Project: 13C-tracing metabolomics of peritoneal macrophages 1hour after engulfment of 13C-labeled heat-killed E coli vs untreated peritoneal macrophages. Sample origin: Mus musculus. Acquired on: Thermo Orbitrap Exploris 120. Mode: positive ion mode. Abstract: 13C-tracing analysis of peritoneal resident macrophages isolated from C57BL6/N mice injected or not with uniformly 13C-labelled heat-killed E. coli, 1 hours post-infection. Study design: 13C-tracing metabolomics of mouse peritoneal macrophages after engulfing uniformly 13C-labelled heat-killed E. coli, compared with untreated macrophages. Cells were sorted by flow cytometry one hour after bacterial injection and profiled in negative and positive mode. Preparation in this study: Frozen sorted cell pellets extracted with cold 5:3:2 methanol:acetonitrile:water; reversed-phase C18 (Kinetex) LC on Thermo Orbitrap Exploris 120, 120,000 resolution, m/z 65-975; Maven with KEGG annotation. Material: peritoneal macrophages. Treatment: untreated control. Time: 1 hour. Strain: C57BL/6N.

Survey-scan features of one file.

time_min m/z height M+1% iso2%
3.69 379.916 4.9e4 - -
3.69 69.045 7.0e5 - -
3.69 538.520 5.1e5 36 -
3.69 150.128 4.0e5 13 -
3.69 122.097 2.8e5 - -
3.69 213.142 2.5e5 - -
3.69 141.139 2.1e5 - -
3.69 559.518 1.7e5 30 -
3.69 850.555 1.5e5 42 -
3.69 162.907 9.0e4 - -
3.69 201.233 8.4e4 - -
3.69 856.584 7.2e4 - -
3.69 623.423 6.2e4 - -
3.69 625.409 6.1e4 - -
3.69 182.981 5.7e4 - -
3.69 158.096 1.3e5 - -
3.69 194.118 8.2e4 - -
3.69 105.043 8.2e4 - -
3.69 794.509 6.8e4 - -
3.69 164.143 5.7e4 - -
3.69 108.081 5.6e4 - -
3.69 304.894 5.5e4 - -
3.69 754.062 5.5e4 - -
3.69 770.510 5.0e4 - -
3.70 173.201 5.7e5 11 -
3.70 230.248 8.9e4 - -
3.70 345.897 8.0e4 - -
3.70 798.542 7.2e4 - -
3.70 317.903 5.8e4 - -
3.70 118.086 8.2e5 - -
3.70 140.068 4.0e5 - -
3.70 277.910 9.5e4 - -
3.70 332.331 7.3e4 - -
3.70 793.560 7.2e4 - -
3.70 414.270 6.0e4 - -
3.70 413.885 5.7e4 - -
3.70 136.062 5.7e4 - -
3.71 100.112 1.1e6 - -
3.71 124.087 1.1e6 - -
3.71 87.092 9.9e5 - -
3.71 126.103 9.2e5 - -
3.71 101.071 7.5e5 - -
3.71 224.988 7.0e5 - -
3.71 73.089 6.8e5 - -
3.71 117.139 6.2e5 - -
3.71 794.570 1.7e5 66 -
3.71 766.574 8.7e4 - -
3.71 284.331 8.0e4 - -
3.71 773.626 6.8e4 - -
3.71 104.071 6.6e4 - -
3.71 808.585 1.1e6 50 -
3.71 813.685 9.9e5 - -
3.71 407.346 5.0e5 66 -
3.71 751.547 4.9e5 - -
3.71 391.284 4.8e5 27 -
3.71 718.539 4.1e5 43 -
3.71 746.572 2.7e5 - -
3.71 702.544 2.6e5 39 -
3.71 836.544 2.6e5 52 -
3.71 747.610 2.4e5 - -
3.71 812.543 2.2e5 59 -
3.71 807.573 2.2e5 - -
3.71 700.528 2.0e5 - -
3.71 791.562 2.0e5 - -
3.71 222.954 1.9e5 - -
3.71 769.593 1.7e5 - -
3.71 78.175 1.6e5 - -
3.71 815.694 1.5e5 - -
3.71 84.510 1.5e5 - -
3.71 520.509 1.5e5 - -
3.71 792.590 1.5e5 - -
3.71 788.671 1.4e5 - -
3.71 762.528 1.3e5 - -
3.71 770.570 1.3e5 - -
3.71 811.669 1.2e5 - -
3.71 718.574 1.2e5 - -
3.71 726.542 1.0e5 - -
3.71 836.616 1.0e5 - -
3.71 729.563 9.7e4 - -
3.71 737.634 8.8e4 - -
3.71 739.640 8.7e4 - -
3.71 748.585 8.6e4 - -
3.71 834.526 7.3e4 - -
3.71 775.605 7.2e4 - -
3.71 820.623 6.5e4 - -
3.71 678.507 6.5e4 - -
3.71 772.584 6.0e4 - -
3.72 745.558 2.3e5 - -
3.72 201.973 2.1e5 - -
3.72 385.333 1.8e5 - -
3.72 740.644 1.8e5 - -
3.72 838.560 1.5e5 - -
3.72 818.607 1.2e5 - -
3.72 790.624 1.2e5 - -
3.72 738.637 1.1e5 - -
3.72 744.590 1.1e5 - -
3.72 221.994 5.7e5 - -
3.72 94.545 3.8e5 - -
3.72 413.266 2.7e5 - -
3.73 119.528 1.2e6 - -
3.73 94.547 1.1e6 - -
3.73 113.518 1.0e6 - -
3.73 83.536 9.3e5 - -
3.73 354.932 7.8e5 - -
3.73 383.789 6.9e5 48 -
3.73 83.037 5.6e5 - -
3.73 177.981 4.9e5 - -
3.73 403.743 4.2e5 - -
3.73 74.032 4.1e5 - -
3.73 341.924 3.6e5 - -
3.73 318.908 3.2e5 - -
3.73 168.976 3.0e5 - -
3.73 343.924 2.9e5 - -
3.73 315.929 2.5e5 - -
3.73 74.531 2.3e5 - -
3.73 145.954 1.2e6 - -
3.73 169.046 1.0e6 - -
3.73 114.558 1.0e6 - -
3.73 181.014 1.0e6 - -
3.73 185.997 9.2e5 - -
3.73 143.981 9.2e5 - -
3.73 788.617 9.0e5 59 -
3.73 69.994 8.9e5 - -
3.73 83.038 8.5e5 - -
3.73 187.981 7.0e5 - -
3.73 131.035 6.6e5 - -
3.73 101.010 6.2e5 - -
3.73 208.015 5.9e5 - -
3.73 784.586 5.6e5 - -
3.73 296.966 5.1e5 - -
3.73 102.553 4.8e5 - -
3.73 144.957 4.6e5 - -
3.73 128.019 4.5e5 - -
3.73 255.939 4.5e5 - -
3.73 331.914 4.0e5 - -
3.73 189.489 3.8e5 - -
3.73 160.984 3.4e5 - -
3.73 133.031 3.4e5 - -
3.73 411.263 3.1e5 - -
3.73 406.757 2.9e5 - -
3.74 354.136 1.1e6 - -
3.74 254.148 1.1e6 47 -
3.74 112.517 1.1e6 - -
3.74 435.306 7.6e5 - -
3.74 735.574 7.2e5 - -
3.74 794.607 6.8e5 - -
3.74 307.900 6.6e5 - -
3.74 768.590 5.7e5 - -
3.74 102.509 4.6e5 - -
3.74 290.887 4.3e5 - -
3.74 806.570 4.2e5 - -
3.74 68.495 3.8e5 - -
3.74 145.981 3.7e5 - -
3.74 204.020 3.6e5 - -
3.74 450.727 3.6e5 - -
3.74 332.917 3.5e5 - -
3.74 133.975 3.3e5 - -
3.74 504.345 3.2e5 - -
3.74 79.997 2.9e5 - -
3.74 174.957 2.7e5 - -
3.74 198.085 2.2e5 - -
3.74 201.976 2.2e5 - -
3.74 228.008 1.1e6 - -
3.74 92.504 1.0e6 - -
3.74 110.542 1.0e6 - -
3.74 706.539 9.7e5 44 -
3.74 399.266 8.5e5 - -
3.74 91.006 8.5e5 - -
3.74 332.911 7.0e5 - -
3.74 174.999 6.8e5 - -
3.74 329.919 6.6e5 - -
3.74 163.965 6.6e5 - -
3.74 190.978 6.0e5 - -
3.74 118.029 5.6e5 - -
3.74 412.777 5.5e5 - -
3.74 121.023 5.2e5 - -
3.74 133.032 5.0e5 - -
3.74 399.740 4.6e5 - -
3.74 289.927 4.6e5 - -
3.74 98.961 4.3e5 - -
3.74 79.018 4.3e5 - -
3.74 480.721 4.2e5 - -
3.74 92.006 4.1e5 - -
3.74 478.330 4.0e5 - -
3.74 134.530 3.8e5 - -
3.74 152.047 3.7e5 - -
3.74 77.500 3.6e5 - -
3.74 70.991 3.3e5 - -
3.74 787.669 3.0e5 - -
3.74 291.890 2.9e5 - -
3.74 144.989 2.7e5 - -
3.74 309.895 2.2e5 - -
3.74 758.570 1.2e6 50 -
3.74 117.960 1.0e6 - -
3.74 187.984 9.4e5 - -
3.74 158.972 9.2e5 - -
3.74 70.013 9.0e5 - -
3.74 91.009 9.0e5 - -
3.74 154.486 8.7e5 - -
3.74 421.772 8.5e5 - -
